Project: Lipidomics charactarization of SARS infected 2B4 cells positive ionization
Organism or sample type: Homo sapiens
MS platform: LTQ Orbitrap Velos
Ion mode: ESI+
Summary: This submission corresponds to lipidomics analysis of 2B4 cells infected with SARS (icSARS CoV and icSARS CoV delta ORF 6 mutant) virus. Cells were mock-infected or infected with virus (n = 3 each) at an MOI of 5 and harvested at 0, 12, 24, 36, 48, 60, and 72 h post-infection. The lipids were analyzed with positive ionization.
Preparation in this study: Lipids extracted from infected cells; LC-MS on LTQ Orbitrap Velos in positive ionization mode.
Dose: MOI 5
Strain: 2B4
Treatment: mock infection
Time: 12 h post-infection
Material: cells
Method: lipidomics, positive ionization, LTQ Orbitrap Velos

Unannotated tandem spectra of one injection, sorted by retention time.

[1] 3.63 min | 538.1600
strong (>30%): 521.1271 505.0838
medium (5-30%): 520.0525 283.0029 281.0367
weak (<5%): 281.9697

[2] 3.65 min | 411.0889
strong (>30%): 393.1926 274.8386 369.0786 394.2834
medium (5-30%): 367.2373 375.1495 373.9590 402.0595 402.7825 133.0579 299.1649 392.3159 293.1712 321.1740

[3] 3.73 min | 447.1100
strong (>30%): 361.0233 128.9524 343.0125 149.0439
medium (5-30%): 340.8794 359.0234 151.0409 149.0219 360.0234 167.0534 342.0139 174.9378 341.0130 326.9788

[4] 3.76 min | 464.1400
strong (>30%): 128.9524 404.9391
medium (5-30%): 144.9279 156.9477 380.4681 114.9852 108.0269 294.2529

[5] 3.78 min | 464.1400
strong (>30%): 447.0680 446.0390
medium (5-30%): 455.4174 378.8606 428.0376 458.1954 429.2281 453.0456 406.1880 379.6512
weak (<5%): 404.1747 328.9793 420.2226 418.2373

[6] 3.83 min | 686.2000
strong (>30%): 431.0892 429.0549 430.0509
medium (5-30%): 355.0474 669.2202 357.1469 356.1207 343.0582 668.5297 341.0275 342.0480
weak (<5%): 600.8042 667.8359 642.3984

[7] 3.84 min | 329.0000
strong (>30%): 98.9835
medium (5-30%): 174.9908 186.9102 176.9879
weak (<5%): 128.9523 310.0376 268.9756

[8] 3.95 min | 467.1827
strong (>30%): 449.2326
medium (5-30%): 450.2156 431.2070 445.3177 459.2267 462.1238 423.1673 381.7867 407.1134
weak (<5%): 419.1255 448.4607 330.8777 393.3504 377.2829

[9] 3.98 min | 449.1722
strong (>30%): 431.2831 433.1396 419.1530 432.1495
medium (5-30%): 440.0631 441.0736 389.1896 393.0987 413.2129 176.9924 430.2156 401.2179 254.9432 324.0721

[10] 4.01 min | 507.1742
strong (>30%): 477.1805 489.1172
medium (5-30%): 498.3984 490.2471 370.8310 447.1815 491.1185 463.3023 472.3246 434.9113 459.3094 408.3145
weak (<5%): 372.0006 409.2614

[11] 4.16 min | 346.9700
strong (>30%): 108.0435 329.0486
medium (5-30%): 269.9770 239.0793 311.0380
weak (<5%): 233.2531 109.0467 268.9726 318.8193 148.0757 186.0103 217.9799 126.0419 324.9868

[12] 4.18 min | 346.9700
strong (>30%): 329.0288
medium (5-30%): 338.1835 329.9651 108.1126 311.2805
weak (<5%): 319.1432 239.0750 259.8883
